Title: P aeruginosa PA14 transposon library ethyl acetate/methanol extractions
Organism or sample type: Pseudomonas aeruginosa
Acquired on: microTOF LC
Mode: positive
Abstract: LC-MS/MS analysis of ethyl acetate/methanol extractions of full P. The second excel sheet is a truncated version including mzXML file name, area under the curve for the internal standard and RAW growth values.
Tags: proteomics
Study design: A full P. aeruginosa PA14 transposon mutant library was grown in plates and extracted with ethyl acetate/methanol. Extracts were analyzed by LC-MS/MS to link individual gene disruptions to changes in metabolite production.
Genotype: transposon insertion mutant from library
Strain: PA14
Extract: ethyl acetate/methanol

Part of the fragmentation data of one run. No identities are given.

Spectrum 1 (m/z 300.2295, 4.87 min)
- 60-100%: 300.2334
- 25-60%: 298.2177, 159.0671
- 5-25%: 184.0755, 172.0759, 185.0833
- 0-5%: 186.0902, 173.0781, 198.0912, 160.0713, 168.0793

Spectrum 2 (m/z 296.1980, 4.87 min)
- 60-100%: 184.0751
- 25-60%: 185.0817, 296.2008, 159.0647
- 5-25%: 172.0753, 186.0909, 168.0804, 198.0907, 210.0889, 160.0722, 183.0645, 173.0810
- 0-5%: 196.0750, 199.0970, 158.0663, 200.1043, 211.0995, 212.1058, 145.0467, 197.0951, 270.0916, 224.1200

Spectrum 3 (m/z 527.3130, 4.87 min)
- 60-100%: 527.3175, 381.2614
- 25-60%: 211.1286, 357.1914
- 5-25%: 382.2728, 169.0453, 286.1736, 111.1118, 254.1086, 287.1313, 230.1334, 251.1199, 270.1849, 209.0751, 212.1370, 525.3480, 85.0277, 274.1819, 188.0556, 281.1174
- 0-5%: 321.1707, 383.2683

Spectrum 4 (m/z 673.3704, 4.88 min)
- 60-100%: 673.3740, 381.2581
- 25-60%: 211.1331, 315.1098, 503.2446
- 5-25%: 316.1161, 295.1639, 333.1186, 527.3273, 485.2370, 299.1933, 441.0514, 357.1895, 383.2683, 300.1201, 382.2645, 504.2406, 259.1221, 129.0501, 169.0516, 83.0445, 203.0224

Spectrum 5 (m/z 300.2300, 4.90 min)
- 60-100%: 300.2330
- 25-60%: 298.2179, 159.0670
- 5-25%: 172.0745, 184.0751, 185.0823, 186.0875
- 0-5%: 173.0814, 160.0704, 198.0898, 168.0799, 187.0961, 174.0860

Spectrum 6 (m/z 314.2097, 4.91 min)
- 60-100%: 314.2121
- 25-60%: 159.0664
- 5-25%: 175.0609, 312.2301, 198.0929, 184.0735, 172.0786, 188.0685, 174.0555, 162.0553, 185.0798, 158.0593, 186.0843, 176.0685, 146.0592
- 0-5%: 199.0939, 189.0741, 183.0674, 212.1046, 160.0733, 240.1339, 171.0608

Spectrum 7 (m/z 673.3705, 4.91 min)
- 60-100%: 673.3758, 315.1076
- 25-60%: 381.2610, 503.2456, 527.3176
- 5-25%: 316.1109, 211.1291, 382.2705, 333.1107, 538.2390, 317.1208, 504.2485, 263.0461, 263.1175, 203.0243, 528.3181, 129.0554, 169.0542, 398.2111, 245.0385, 185.0111, 287.1201

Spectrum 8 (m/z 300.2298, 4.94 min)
- 60-100%: 298.2179, 159.0678
- 25-60%: 184.0748, 172.0758
- 5-25%: 185.0817, 160.0691, 173.0792, 186.0898, 198.0889, 168.0833
- 0-5%: 187.0956, 174.0803, 158.0622, 228.1387

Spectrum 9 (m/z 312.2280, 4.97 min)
- 60-100%: 312.2322
- 25-60%: 159.0668, 175.0613, 172.0754, 310.2158, 188.0697
- 5-25%: 146.0561, 198.0892, 184.0733, 147.0655, 186.0879, 174.0567, 160.0691, 189.0728, 173.0797, 176.0695, 196.0764, 245.1083, 210.0859, 185.0783
- 0-5%: 200.1004, 214.1232

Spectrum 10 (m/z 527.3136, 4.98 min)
- 60-100%: 381.2614, 357.1880, 211.1301
- 5-25%: 382.2625, 187.0567, 329.1358, 198.0898, 203.0275, 127.0019, 263.0834, 177.0082, 213.1317, 244.1490, 255.9206, 299.1053, 383.2888, 229.1448, 260.1596, 329.9807, 227.0881, 298.2240
- 0-5%: 379.2609

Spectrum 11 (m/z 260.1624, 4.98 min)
- 60-100%: 260.1630
- 25-60%: 175.0625
- 5-25%: 147.0672, 188.0693, 186.0564, 146.0591, 158.0566
- 0-5%: 200.0774, 159.0571, 176.0630, 172.0819, 201.0704, 168.0835, 216.0637, 258.1665, 242.1512, 133.0487, 118.0638, 177.0591

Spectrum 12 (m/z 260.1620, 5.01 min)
- 60-100%: 260.1648
- 25-60%: 175.0601
- 5-25%: 188.0671, 176.0654, 186.0485, 258.1613, 147.0635
- 0-5%: 189.0865, 159.0758, 119.0701, 148.0623, 202.0906, 182.0984, 146.0566, 158.0564, 134.0466, 191.1803, 174.0523

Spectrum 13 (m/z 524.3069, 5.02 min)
- 60-100%: 381.2593, 211.1296
- 25-60%: 357.1833, 221.1051, 153.1236
- 5-25%: 298.2160, 116.9857, 245.0431, 409.1576, 203.0251, 290.1554, 331.1696, 358.1858, 170.9964, 391.1575, 397.2262, 256.1345, 323.1383, 251.0996, 479.2598, 373.1531, 433.2416

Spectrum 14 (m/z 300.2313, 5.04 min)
- 60-100%: 300.2336
- 25-60%: 159.0676
- 5-25%: 172.0750, 298.2169, 184.0743
- 0-5%: 185.0813, 173.0806, 160.0712, 186.0896, 198.0912, 228.1365, 168.0792, 158.0588, 242.1505

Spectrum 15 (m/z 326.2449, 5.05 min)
- 60-100%: 326.2480
- 25-60%: 324.2315, 172.0745
- 5-25%: 198.0917, 184.0749, 159.0646, 173.0816, 160.0732, 186.0887
- 0-5%: 185.0813, 199.0935, 200.1052, 224.1049, 158.0650, 168.0782, 228.1413, 212.1022, 210.0875, 247.0852, 214.1221, 176.0422, 171.0627

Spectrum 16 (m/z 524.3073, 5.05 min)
- 60-100%: 381.2552, 357.1891, 211.1278
- 25-60%: 329.1204, 171.1356, 287.1059, 245.1104, 263.0455
- 5-25%: 391.1726, 191.0212, 409.1700, 161.0593, 187.0600, 300.0862, 373.1523, 143.0141, 317.1160, 185.0051, 283.1187, 358.1851, 158.9870, 305.1174

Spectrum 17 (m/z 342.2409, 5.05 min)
- 60-100%: 342.2401
- 5-25%: 159.0658, 340.2248, 186.0892, 172.0720, 198.0912, 324.2316, 184.0735, 158.0561, 173.0841, 162.0545, 160.0735, 183.0640, 176.0692, 214.0871, 200.1174, 238.1183, 130.0655, 202.0833, 244.1329
- 0-5%: 187.0919, 196.0747

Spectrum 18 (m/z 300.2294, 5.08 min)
- 60-100%: 300.2303, 298.2158
- 25-60%: 159.0695, 184.0747
- 5-25%: 185.0806, 172.0758, 173.0781, 160.0686, 186.0874
- 0-5%: 198.0938, 228.1356, 168.0785, 175.0632, 192.9023, 188.0763, 187.0843, 120.0485, 169.0844, 201.0517, 162.0521, 178.0522, 193.0440

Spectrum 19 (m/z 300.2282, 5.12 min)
- 60-100%: 300.2289
- 25-60%: 298.2156
- 5-25%: 159.0665, 172.0765, 184.0747, 185.0823, 186.0847, 198.0881
- 0-5%: 168.0748, 214.1187, 298.3381, 183.0456, 227.1164, 228.1358, 221.1068, 158.0562, 173.0788, 146.0564, 272.1587, 174.0857, 189.0794, 160.0740

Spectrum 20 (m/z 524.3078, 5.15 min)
- 60-100%: 381.2633
- 25-60%: 357.1884, 211.1283
- 5-25%: 245.1074, 245.0382, 305.1219, 153.1283, 169.0448, 227.0940, 187.0604, 263.0461, 287.1165, 373.1675, 317.1252, 318.1278, 433.2760, 332.1376, 178.0952, 259.1528, 391.1684, 327.1266, 185.0131

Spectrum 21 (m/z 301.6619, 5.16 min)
- 60-100%: 175.0635, 159.0650
- 25-60%: 172.0700, 146.0587, 188.0643
- 5-25%: 286.1779, 224.1009, 189.0835, 258.1175, 202.0784, 213.1966, 227.0975, 147.0598, 152.0248, 183.0458, 216.0728, 199.0957, 186.0793, 190.9997, 91.0528, 133.0192, 263.1081

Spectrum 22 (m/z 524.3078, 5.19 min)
- 60-100%: 381.2641, 357.1906
- 25-60%: 211.1314
- 5-25%: 171.1402, 185.0156, 153.1273, 287.1253, 433.2399, 302.1889, 221.0201, 217.0674, 227.1074, 299.1302, 397.2299, 409.1685, 277.0924, 271.1323, 298.1140, 109.1054, 110.9914, 275.1223, 401.2318

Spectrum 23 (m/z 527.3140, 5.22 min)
- 60-100%: 527.3184, 381.2605
- 25-60%: 357.1889, 211.1294
- 5-25%: 358.1921, 382.2659, 187.0556, 287.1232, 305.1208, 169.0429
- 0-5%: 212.1358, 525.2893, 525.4762, 263.1209, 383.2449, 219.0154, 155.0021, 311.1067, 355.2123, 203.0181, 398.2363, 146.9902

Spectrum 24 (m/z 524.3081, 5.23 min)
- 60-100%: 381.2638
- 25-60%: 211.1314, 357.1921, 317.1246, 409.1648, 85.0252, 171.1381, 191.0216
- 5-25%: 415.2364, 158.9976, 245.1022, 98.9725, 227.0974, 153.1236, 521.3176, 177.0121, 140.9788, 507.3160, 103.0336, 269.1066, 166.9910, 110.9774

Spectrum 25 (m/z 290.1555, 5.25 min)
- 60-100%: 288.1969
- 25-60%: 175.0635
- 5-25%: 188.0705, 176.0661, 147.0661
- 0-5%: 159.0677, 245.0957, 189.0745, 146.0594, 227.0877, 202.0905

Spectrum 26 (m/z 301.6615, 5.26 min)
- 60-100%: 175.0643
- 25-60%: 299.2151, 286.1773, 213.0941, 184.0734, 202.0887, 132.9750, 272.1694
- 5-25%: 245.1066, 152.9929, 188.0642, 211.1168, 174.0774, 190.0537, 139.0028, 158.9745, 263.1286, 186.0765, 167.0024, 227.1069, 217.0764, 172.0733

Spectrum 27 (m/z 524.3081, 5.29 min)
- 60-100%: 357.1890, 381.2606, 211.1297
- 25-60%: 305.1274, 153.1266
- 5-25%: 245.1072, 317.1189, 263.1164, 245.0321, 263.0457, 287.1209, 433.2469, 397.2232, 171.1350, 203.0912, 227.0964, 329.1258, 415.2373, 391.1654, 221.0272, 189.0135, 209.0884

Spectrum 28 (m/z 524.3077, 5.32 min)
- 60-100%: 357.1858, 381.2585
- 25-60%: 211.1286, 85.0253
- 5-25%: 263.1156, 153.1202, 185.0118, 245.1160, 171.1363, 349.1478, 305.1327, 98.9713, 221.0336, 287.1156, 265.0452, 263.0453, 391.1578, 166.9944, 271.1192, 402.7139, 331.1371, 183.9871

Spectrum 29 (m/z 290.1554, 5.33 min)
- 60-100%: 288.1971
- 25-60%: 175.0617
- 5-25%: 188.0702, 245.1041
- 0-5%: 176.0620, 227.0977, 146.0558, 147.0662, 187.0551, 189.0769, 216.1198, 148.0742

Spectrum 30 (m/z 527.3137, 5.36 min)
- 60-100%: 527.3214
- 25-60%: 381.2619, 357.1857, 211.1323
- 5-25%: 382.2641, 509.3286, 415.2340, 248.9427, 221.1050, 245.1094, 135.1151, 161.1324, 206.0537, 392.1665, 411.2130, 443.6921, 187.0570, 290.1661, 305.1190
- 0-5%: 169.0432, 212.1320, 213.1313

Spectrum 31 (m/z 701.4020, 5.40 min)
- 60-100%: 701.4055, 409.2906
- 25-60%: 315.1070, 333.1161
- 5-25%: 503.2412, 555.3514, 531.2781, 410.2916, 177.0091, 263.0514, 129.0573, 245.0342, 409.1758, 211.1274, 317.1297, 357.1843
- 0-5%: 199.1676, 203.0181, 110.0327, 425.2651, 316.1104, 391.0945

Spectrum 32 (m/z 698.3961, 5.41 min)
- 60-100%: 409.2924, 315.1071
- 25-60%: 199.1676, 331.1458, 503.2580, 245.0300, 153.1256, 305.1209
- 5-25%: 185.0086, 409.1793, 169.0433, 153.0510, 189.0033, 437.2009, 425.2603, 187.0604, 385.4425, 177.0080, 211.1234, 203.0272, 357.2009, 335.1414

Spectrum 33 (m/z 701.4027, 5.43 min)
- 60-100%: 701.4096, 409.2926
- 25-60%: 315.1060, 555.3570
- 5-25%: 503.2545, 357.1837, 410.2952, 556.3513, 156.8726, 169.0432, 333.1068, 537.2299, 224.8265, 85.0310, 316.1035, 317.1280, 192.0272, 215.0994, 277.1237, 182.9940, 462.2907
- 0-5%: 437.1908

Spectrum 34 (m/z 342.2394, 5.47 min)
- 60-100%: 342.2399
- 25-60%: 340.2634, 159.0657
- 5-25%: 189.0763, 198.1017, 184.0734, 162.0480, 186.0550, 188.0642, 226.1091, 214.0909, 200.1132, 212.1090, 130.0657, 172.0767, 339.2614, 137.0185
- 0-5%: 215.0900, 282.1832, 174.0438, 194.0997, 258.1480

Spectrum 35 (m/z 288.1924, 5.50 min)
- 60-100%: 288.1952
- 25-60%: 175.0616, 286.1798, 186.0547
- 5-25%: 176.0654, 147.0675, 188.0700, 146.0584
- 0-5%: 159.0635, 202.0866, 198.0898, 200.0755, 174.0525, 184.0702, 201.0772, 189.0724, 214.0769, 217.0768, 172.0736, 130.0620, 162.0645, 258.1587

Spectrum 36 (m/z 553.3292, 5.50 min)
- 60-100%: 553.3310, 357.1852, 407.2758
- 25-60%: 211.1337, 409.2906
- 5-25%: 385.2202, 358.1960, 85.0253, 408.2790, 169.0435, 237.1484, 310.1186, 409.1494, 200.1766, 291.1990, 244.1610, 384.3926, 178.0443, 269.1707, 551.4811, 215.1371, 224.1393

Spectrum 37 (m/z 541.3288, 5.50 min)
- 60-100%: 371.2040, 357.1859, 395.2757, 211.1327
- 25-60%: 340.3265, 225.1521, 341.3118, 177.0082, 286.1847, 369.1503, 259.1252
- 5-25%: 227.0942, 71.0475, 247.0259, 280.0713, 311.1971, 127.0379, 284.2577, 258.1485, 273.1593, 251.8480, 187.0258

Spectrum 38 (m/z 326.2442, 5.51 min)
- 60-100%: 326.2467
- 25-60%: 159.0680, 172.0761
- 5-25%: 184.0733, 185.0882, 198.0898, 245.1052, 168.0890, 199.1068, 253.1039, 190.0309, 221.1089, 186.1064, 265.1180, 191.0395, 185.0084, 225.1520, 200.0774, 239.1453, 245.0363, 289.1302, 169.0896

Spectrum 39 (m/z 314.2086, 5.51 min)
- 60-100%: 314.2119
- 5-25%: 188.0708, 175.0674, 186.0533, 312.1937, 161.0436, 174.0524, 189.0663, 187.0868, 146.0588, 212.0806, 91.0528, 271.1194, 157.0246, 159.0680, 231.1307, 172.0868, 217.1143, 286.1092, 217.0486, 289.1577, 129.0719

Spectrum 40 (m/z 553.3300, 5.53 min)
- 60-100%: 211.1301, 407.2774, 409.2867, 553.3350
- 25-60%: 357.1839, 358.1932
- 5-25%: 408.2784, 187.0566, 281.1283, 287.1127, 239.1643, 255.1259, 237.1386, 359.0915, 367.1811, 423.2437, 123.0253, 169.0575, 253.1038, 199.1678, 291.1664, 328.1111

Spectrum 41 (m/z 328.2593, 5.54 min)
- 60-100%: 326.2477
- 25-60%: 172.0753, 185.0778, 159.0599
- 5-25%: 271.1193, 184.0719, 203.0923, 110.9708, 221.0411, 221.1015, 231.0538, 263.2428, 198.0808, 175.0715, 170.9966, 182.0986, 217.0725, 185.0152, 211.0616, 242.1477, 257.1355, 263.1119

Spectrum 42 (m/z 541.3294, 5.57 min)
- 60-100%: 541.3315
- 25-60%: 395.2762, 357.1858, 371.2054, 211.1308
- 5-25%: 396.2879, 341.3225, 270.1753, 283.2589, 340.3143, 242.0320, 197.1130, 198.0896, 159.0678, 187.0605, 288.1873, 289.1313, 123.1171, 525.3041, 87.0412, 172.0734, 182.9941

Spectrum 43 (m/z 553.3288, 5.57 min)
- 60-100%: 409.2892, 211.1292, 553.3326, 357.1852
- 25-60%: 407.2756, 239.1635
- 5-25%: 358.1957, 408.2806, 313.0987, 437.2044, 159.0115, 188.0556, 383.1982, 260.1286, 412.2092, 245.0959, 246.9856, 110.9909, 205.0303, 419.1880, 123.1171, 385.2130

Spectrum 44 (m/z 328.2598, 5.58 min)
- 60-100%: 326.2455, 328.2614
- 25-60%: 172.0722, 185.0792
- 5-25%: 271.1177, 159.0618, 245.1096, 203.0902, 160.0696, 203.0245, 184.0762, 191.0299, 161.0031, 273.1344, 253.1058, 289.1270, 184.0115, 173.0866, 227.0918, 255.1257, 246.0948, 175.0292

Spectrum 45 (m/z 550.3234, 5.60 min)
- 60-100%: 407.2794, 357.1880
- 25-60%: 211.1305, 158.9953, 153.1264, 85.0297, 408.2819
- 5-25%: 201.0071, 263.0420, 287.1206, 289.1264, 245.0345, 112.9875, 358.1982, 281.1317, 313.1065, 253.1139, 331.1424, 391.1636, 263.1210, 137.1306, 335.1300

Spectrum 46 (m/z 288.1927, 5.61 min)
- 60-100%: 286.1801, 175.0596, 186.0546
- 25-60%: 188.0702, 146.0589
- 5-25%: 189.0706, 147.0678, 184.0780, 176.0619, 187.0533, 202.0790, 162.0700, 157.0645, 160.0495, 223.1097, 158.0646, 200.0795
- 0-5%: 213.9979, 105.0361, 130.0659, 174.0861, 272.2119

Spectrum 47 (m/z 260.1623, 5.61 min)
- 60-100%: 260.1658, 175.0623
- 5-25%: 188.0685, 186.0806, 162.0482, 93.0525, 176.0702, 174.0486, 254.8713, 147.0732
- 0-5%: 199.1048, 173.8255, 258.1586

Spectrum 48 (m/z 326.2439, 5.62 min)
- 60-100%: 326.2485
- 25-60%: 184.0759, 159.0672, 172.0694
- 5-25%: 185.0825, 221.1087, 245.1107, 203.0605, 190.0327, 186.0833, 85.0267, 146.0233, 217.0719, 246.1150, 167.0438, 137.1355, 271.1254, 284.2146, 151.0441, 289.1227, 211.0701, 212.0164

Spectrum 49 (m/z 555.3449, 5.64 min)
- 60-100%: 357.1868, 409.2958
- 25-60%: 211.1314, 407.2726, 553.3334
- 5-25%: 239.1622, 385.2232, 187.0547, 410.3024, 383.2033, 158.9998, 219.0158, 408.2852, 443.2622, 169.0493, 212.1299, 313.1193, 358.1874, 413.2198, 537.3379, 305.1624, 386.2231

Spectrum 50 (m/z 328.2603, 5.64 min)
- 60-100%: 328.2640
- 25-60%: 326.2486
- 5-25%: 159.0677, 227.0895, 273.1385, 203.0602, 172.0746, 173.0833, 255.1295, 185.0489, 175.0635
- 0-5%: 119.0007, 193.0359, 243.0448, 195.1048, 98.9790, 169.0850, 245.1054, 307.2070, 174.0946, 249.0981, 229.1042

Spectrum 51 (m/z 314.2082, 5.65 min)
- 60-100%: 314.2129
- 25-60%: 175.0641
- 5-25%: 146.0611, 174.0526, 296.3339, 199.0579, 159.0703, 188.0689, 312.2051, 176.0597, 160.0655, 270.1862, 203.0911, 212.1001, 72.0774, 208.0720, 228.1075, 226.1191, 230.1143, 118.0708, 147.0600, 172.0686

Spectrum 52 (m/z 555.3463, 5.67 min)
- 60-100%: 555.3509
- 25-60%: 211.1297, 357.1902, 409.2915
- 5-25%: 385.2267, 407.2833, 410.2988, 553.3381, 187.0535, 239.1652, 358.1896, 425.2491, 329.1308, 535.3297, 333.1607, 237.1405, 275.1115, 359.1880, 443.2666, 137.1306, 437.2273, 212.1370

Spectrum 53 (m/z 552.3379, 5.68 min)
- 60-100%: 409.2943, 357.1888
- 25-60%: 211.1283, 329.1242, 407.2743, 239.1554, 437.2140, 385.2143
- 5-25%: 305.1209, 493.2875, 367.1442, 466.2434, 163.1454, 263.1185, 248.2193, 313.1025, 187.0528, 317.1333, 444.3059, 314.1073, 438.2314, 81.0699

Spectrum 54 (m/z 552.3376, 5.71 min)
- 60-100%: 409.2907
- 25-60%: 357.1917, 211.1316, 385.2166
- 5-25%: 263.0990, 239.1673, 409.1727, 181.1620, 407.2799, 85.0267, 306.1349, 153.1233, 332.1375, 98.9789, 351.1036, 187.0604, 172.1402, 273.1324, 338.1001, 461.2699, 305.1267, 97.0605

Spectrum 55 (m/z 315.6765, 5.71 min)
- 60-100%: 188.0716, 175.0620, 186.0528
- 25-60%: 147.0675, 233.1212, 205.9348, 202.0819, 116.9857, 211.1169, 214.0443, 173.0865, 90.9433, 209.0842, 156.0435
- 5-25%: 176.0679, 258.0662, 154.0117, 189.0702, 296.2054, 160.0581, 245.1058, 286.1843

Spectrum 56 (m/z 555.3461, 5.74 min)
- 60-100%: 555.3525
- 25-60%: 409.2935, 211.1310, 357.1880
- 5-25%: 385.2207, 410.2961, 239.1568, 358.1944, 187.0568, 231.1151, 553.3267, 317.1281, 407.2827
- 0-5%: 209.0843, 85.0278, 461.2774, 411.2116, 467.2574, 177.0080, 245.1059, 443.2628, 441.2253

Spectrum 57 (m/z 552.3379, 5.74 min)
- 60-100%: 409.2908, 357.1891, 211.1282, 385.2179
- 25-60%: 411.1987, 199.1676, 239.1617, 263.0461, 181.1575, 203.0182, 291.1443, 413.2192
- 5-25%: 187.0551, 202.0113, 165.0970, 147.0598, 166.9943, 153.1271, 201.0070, 274.1396, 159.0035, 221.0266

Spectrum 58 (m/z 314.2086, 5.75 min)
- 60-100%: 314.2104
- 25-60%: 175.0632
- 5-25%: 268.2639, 240.1317, 156.0753, 188.0704, 146.0643, 142.9992, 157.0643, 174.0439, 186.0766, 196.9340, 246.1148, 226.0804, 109.0986, 172.0818, 216.0977, 190.0802, 158.0484, 294.1758, 110.9976
- 0-5%: 296.2183

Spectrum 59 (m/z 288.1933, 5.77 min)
- 60-100%: 288.1963
- 25-60%: 286.1783, 175.0597
- 5-25%: 188.0708, 186.0535, 147.0640, 176.0621, 187.0588
- 0-5%: 159.0661, 201.0734, 146.0578, 200.0643, 189.0742, 270.1749, 174.0581, 95.0427, 203.0906, 148.0661, 198.0951, 159.1238, 258.1478, 177.0712

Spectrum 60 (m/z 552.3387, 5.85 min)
- 60-100%: 409.2914
- 25-60%: 211.1310, 357.1917, 263.1197
- 5-25%: 239.1676, 317.1260, 153.1248, 461.2804, 199.1689, 207.0162, 335.1347, 305.1259, 333.1734, 270.1026, 181.1604, 385.2316, 85.0254, 237.1193, 358.1891, 434.8363, 245.1079, 401.1812

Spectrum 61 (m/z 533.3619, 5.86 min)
- 60-100%: 153.1261, 181.1576
- 25-60%: 163.1473, 199.1708, 171.1386, 135.1154
- 5-25%: 164.1497, 111.0850, 97.0966, 182.1600, 154.1291, 107.0817, 200.1700, 125.0986
- 0-5%: 83.0854, 140.1177, 273.1764, 81.0643, 121.0985, 136.1176, 123.1146, 109.1024

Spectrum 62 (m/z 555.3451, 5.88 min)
- 60-100%: 409.2914, 211.1309
- 25-60%: 357.1980, 385.2195
- 5-25%: 340.3174, 410.3020, 286.1889, 193.1246, 171.1386, 169.0493, 239.1595, 537.3440, 456.3087, 187.0609, 198.0811, 197.1137, 407.2813, 147.0678, 409.6517, 270.1799, 313.0894, 249.9703

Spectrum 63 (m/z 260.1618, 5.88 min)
- 60-100%: 260.1654
- 25-60%: 175.0612
- 5-25%: 188.0735, 147.0721, 186.0651, 146.0647, 130.0588, 200.1106, 258.1498
- 0-5%: 147.1374, 162.0518, 159.0762, 187.0957, 245.1663, 212.2117, 248.0993
